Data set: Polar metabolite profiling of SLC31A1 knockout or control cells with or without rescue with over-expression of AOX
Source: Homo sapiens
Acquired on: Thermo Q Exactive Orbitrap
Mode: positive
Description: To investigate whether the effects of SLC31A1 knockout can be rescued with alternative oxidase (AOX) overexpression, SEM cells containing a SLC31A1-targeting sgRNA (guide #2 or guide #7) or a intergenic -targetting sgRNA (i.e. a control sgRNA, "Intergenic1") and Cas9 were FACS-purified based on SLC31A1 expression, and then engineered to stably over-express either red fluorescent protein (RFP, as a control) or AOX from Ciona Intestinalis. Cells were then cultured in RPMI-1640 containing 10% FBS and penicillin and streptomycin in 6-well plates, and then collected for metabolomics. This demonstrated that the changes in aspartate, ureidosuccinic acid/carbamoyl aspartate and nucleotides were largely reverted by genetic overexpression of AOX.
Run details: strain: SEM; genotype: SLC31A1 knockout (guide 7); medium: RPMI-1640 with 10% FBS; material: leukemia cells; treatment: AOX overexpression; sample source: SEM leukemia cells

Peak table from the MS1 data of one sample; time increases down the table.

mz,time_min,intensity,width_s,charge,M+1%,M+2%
627.117,14.04,4.1e4,17,-,-,-
175.103,14.04,3.8e4,15,-,-,-
714.805,14.04,3.4e4,45,-,-,-
156.138,14.04,3.2e4,345,-,-,-
565.062,14.04,2.9e4,19,-,-,-
88.076,14.06,3.4e5,12,-,-,-
132.066,14.06,3.2e5,14,-,-,-
157.108,14.06,6.5e4,23,-,-,-
207.124,14.06,4.0e4,140,-,-,-
74.023,14.06,3.7e4,23,-,-,-
214.180,14.06,3.7e4,259,-,-,-
219.109,14.06,3.6e4,22,-,-,-
213.075,14.06,3.6e4,23,-,-,-
714.971,14.06,3.0e4,8,-,-,-
130.098,14.09,3.8e5,22,1,5,-
219.083,14.09,1.6e5,23,-,-,-
75.075,14.09,6.3e4,12,-,-,-
391.051,14.09,3.9e4,22,-,-,-
73.063,14.09,3.8e4,26,-,-,-
235.057,14.09,3.7e4,18,-,-,-
779.694,14.09,3.3e4,37,-,-,-
185.194,14.09,2.8e4,15,-,-,-
87.079,14.09,2.8e4,25,-,-,-
175.125,14.12,2.2e5,17,-,-,-
70.065,14.12,2.1e5,20,-,-,-
184.130,14.12,1.8e5,23,-,-,-
116.071,14.12,1.4e5,31,-,-,-
175.180,14.12,1.2e5,17,-,-,-
185.136,14.12,1.0e5,23,-,-,-
714.555,14.12,7.0e4,9,-,-,-
185.134,14.12,5.6e4,22,-,-,-
187.131,14.12,5.0e4,22,-,-,-
229.199,14.12,4.9e4,305,-,-,-
371.211,14.12,3.9e4,11,-,-,-
237.081,14.12,3.4e4,32,-,-,-
175.127,14.14,3.4e5,22,-,-,-
207.109,14.14,1.3e5,23,-,-,-
167.104,14.14,1.2e5,25,-,-,-
175.109,14.14,1.1e5,17,-,-,-
138.105,14.14,1.1e5,23,-,-,-
218.186,14.14,5.8e4,43,-,-,-
116.107,14.14,3.8e4,323,-,-,-
207.018,14.14,3.1e4,74,-,-,-
122.084,14.14,2.8e4,18,-,-,-
277.200,14.14,2.7e4,296,-,-,-
163.071,14.17,1.2e5,99,-,-,-
253.096,14.17,9.3e4,23,-,-,-
185.120,14.17,7.8e4,17,-,-,-
185.138,14.17,6.1e4,17,-,-,-
229.091,14.17,5.4e4,20,-,-,-
311.179,14.17,5.0e4,295,-,-,-
188.103,14.17,4.3e4,31,-,-,-
212.165,14.17,3.7e4,164,-,-,-
227.183,14.17,3.6e4,172,-,-,-
183.078,14.17,2.9e4,239,-,-,-
206.067,14.17,2.7e4,172,-,-,-
628.131,14.17,2.7e4,114,-,-,-
175.112,14.19,2.8e5,25,-,-,-
175.129,14.19,1.9e5,17,-,-,-
185.119,14.19,9.6e4,23,-,-,-
710.073,14.19,8.8e4,18,-,-,-
175.131,14.19,7.9e4,17,-,-,-
248.124,14.19,6.8e4,91,-,-,-
179.091,14.19,5.1e4,25,-,-,-
238.115,14.19,5.1e4,26,-,-,-
83.060,14.22,4.0e5,267,-,-,-
175.057,14.22,9.9e4,25,-,-,-
75.075,14.22,4.7e4,14,-,-,-
185.060,14.22,2.9e4,20,-,-,-
251.047,14.22,2.8e4,187,-,-,-
136.112,14.22,2.8e4,319,-,-,-
175.113,14.24,2.1e5,14,-,-,-
186.197,14.24,6.6e4,458,-,-,-
142.123,14.24,3.4e4,345,-,-,-
150.055,14.24,2.8e4,104,-,-,-
521.063,14.27,6.0e4,20,-,-,-
154.044,14.27,5.8e4,422,-,-,-
175.182,14.27,5.2e4,14,-,-,-
241.155,14.27,5.0e4,286,-,-,-
212.212,14.30,8.6e4,405,-,-,-
227.212,14.30,3.2e4,67,-,-,-
509.076,14.30,2.7e4,37,-,-,-
175.058,14.35,4.5e4,12,-,-,-
126.128,14.35,3.6e4,237,-,-,-
88.076,14.42,3.5e5,349,1,5,-
526.104,14.42,7.7e4,39,-,-,-
184.181,14.48,2.2e5,415,-,-,-
531.059,14.48,5.1e4,37,-,-,-
198.149,14.48,3.2e4,365,-,-,-
189.135,14.55,1.0e5,20,-,-,-
419.062,14.55,3.8e4,14,-,-,-
245.194,14.55,3.0e4,207,-,-,-
229.129,14.58,5.8e4,48,-,-,-
191.164,14.66,2.8e4,319,-,-,-
456.937,14.68,8.9e4,19,1,20,-
294.227,14.68,3.2e4,344,-,-,-
124.041,14.76,3.5e4,341,-,-,-
160.097,14.76,2.8e4,322,-,-,-
175.127,14.79,3.0e4,16,-,-,-
185.184,14.79,2.7e4,292,-,-,-
190.119,14.81,9.5e4,45,-,-,-
129.066,14.81,9.0e4,129,-,-,-
262.888,14.81,2.7e4,22,-,-,-
257.933,14.84,6.5e4,19,-,-,-
710.216,14.84,2.9e4,33,-,-,-
505.063,14.97,4.6e4,14,-,-,-
221.113,15.10,1.1e5,40,-,-,-
185.165,15.10,4.1e4,374,-,-,-
168.123,15.10,3.5e4,158,-,-,-
498.109,15.15,6.2e4,17,1,30,-
552.101,15.15,3.1e4,16,-,-,-
289.248,15.15,2.8e4,119,-,-,-
503.065,15.15,2.7e4,14,-,-,-
798.993,15.17,3.4e4,23,-,-,-
710.359,15.30,4.0e4,11,-,-,-
436.341,15.33,2.7e4,197,-,-,-
284.197,15.36,4.5e4,284,-,-,-
155.107,15.36,3.0e4,315,-,-,-
200.165,15.36,2.8e4,338,-,-,-
220.925,15.38,3.3e4,217,-,-,-
205.086,15.38,2.7e4,293,-,-,-
147.055,15.51,3.1e4,211,-,-,-
710.216,15.56,2.9e4,39,-,-,-
172.133,15.59,1.1e5,423,1,14,-
158.118,15.59,2.8e4,178,-,-,-
119.082,15.69,4.8e4,59,-,-,-
352.971,15.93,3.5e4,155,-,-,-
206.114,15.95,1.4e5,33,-,-,-
236.124,15.95,9.0e4,30,-,-,-
552.101,16.00,4.3e4,20,1,27,-
280.983,16.11,4.9e4,154,-,-,-
144.077,16.11,4.3e4,50,-,-,-
266.134,16.13,3.7e4,47,-,-,-
162.087,16.24,1.2e5,45,-,-,-
146.093,16.31,2.2e5,45,-,-,-
311.944,16.31,3.6e4,132,-,-,-
126.066,16.31,3.5e4,50,-,-,-
353.954,16.34,3.1e4,127,-,-,-
346.981,16.37,4.1e4,112,-,-,-
163.033,16.42,3.5e4,148,-,-,-
256.984,16.44,4.0e4,140,-,-,-
180.045,16.47,3.5e4,339,-,-,-
149.060,16.47,3.5e4,336,-,-,-
278.903,16.50,3.9e4,126,-,-,-
370.981,16.52,2.8e4,107,-,-,-
222.112,16.57,3.2e4,325,-,-,-
274.994,16.60,8.0e4,151,-,-,-
400.886,16.70,5.1e4,160,-,-,-
163.071,16.73,1.1e5,36,-,-,-
440.942,16.78,5.6e4,26,-,-,-
334.960,16.78,3.2e4,158,-,-,-
298.993,16.78,3.2e4,132,-,-,-
575.086,16.81,2.8e4,23,-,-,-
335.944,16.83,2.9e4,132,-,-,-
142.948,16.86,7.0e4,197,-,-,-
141.051,16.86,4.4e4,193,-,-,-
293.005,16.88,4.4e4,134,-,-,-
378.899,16.99,5.3e4,134,-,-,-
304.899,16.99,3.5e4,158,-,-,-
221.017,17.01,7.1e4,205,-,-,-
140.959,17.04,3.7e4,109,-,-,-
165.079,17.04,2.7e4,17,-,-,-
322.909,17.06,5.7e4,151,1,27,-
218.936,17.06,2.8e4,92,-,-,-
351.936,17.09,1.0e5,126,-,-,-
393.946,17.09,7.8e4,109,1,20,-
198.001,17.09,5.3e4,101,-,-,-
165.081,17.17,4.2e4,8,-,-,-
197.017,17.19,9.5e4,141,-,-,-
167.091,17.19,5.1e4,37,-,-,-
122.006,17.19,4.3e4,165,-,-,-
390.876,17.19,3.3e4,75,-,-,-
375.936,17.22,8.7e4,140,-,-,-
239.027,17.22,4.5e4,121,-,-,-
710.073,17.22,2.7e4,72,-,-,-
452.880,17.25,8.6e4,82,-,-,-
297.959,17.27,8.6e4,115,-,-,-
179.061,17.27,5.7e4,71,-,-,-
452.321,17.27,4.3e4,415,-,-,-
166.084,17.27,4.1e4,33,-,-,-
375.902,17.27,2.9e4,64,-,-,-
165.080,17.30,5.4e4,33,-,-,-
165.093,17.30,3.1e4,36,-,-,-
135.077,17.32,9.8e4,36,-,-,-
237.993,17.32,3.1e4,56,-,-,-
269.061,17.32,2.7e4,31,-,-,-
208.155,17.38,6.1e4,468,-,-,-
438.840,17.38,6.0e4,51,-,-,-
244.933,17.38,4.4e4,98,-,-,-
374.902,17.40,2.0e5,73,-,-,-
143.040,17.40,1.7e5,154,-,-,-
161.050,17.40,1.5e5,124,-,-,-
273.960,17.40,5.1e4,87,-,-,-
418.892,17.40,3.8e4,72,-,-,-
219.983,17.40,3.0e4,58,-,-,-
315.970,17.43,8.0e4,61,-,-,-
119.040,17.43,4.2e4,70,-,-,-
344.891,17.43,3.8e4,50,-,-,-
296.925,17.45,1.3e5,40,-,-,-
422.866,17.45,4.5e4,50,-,-,-
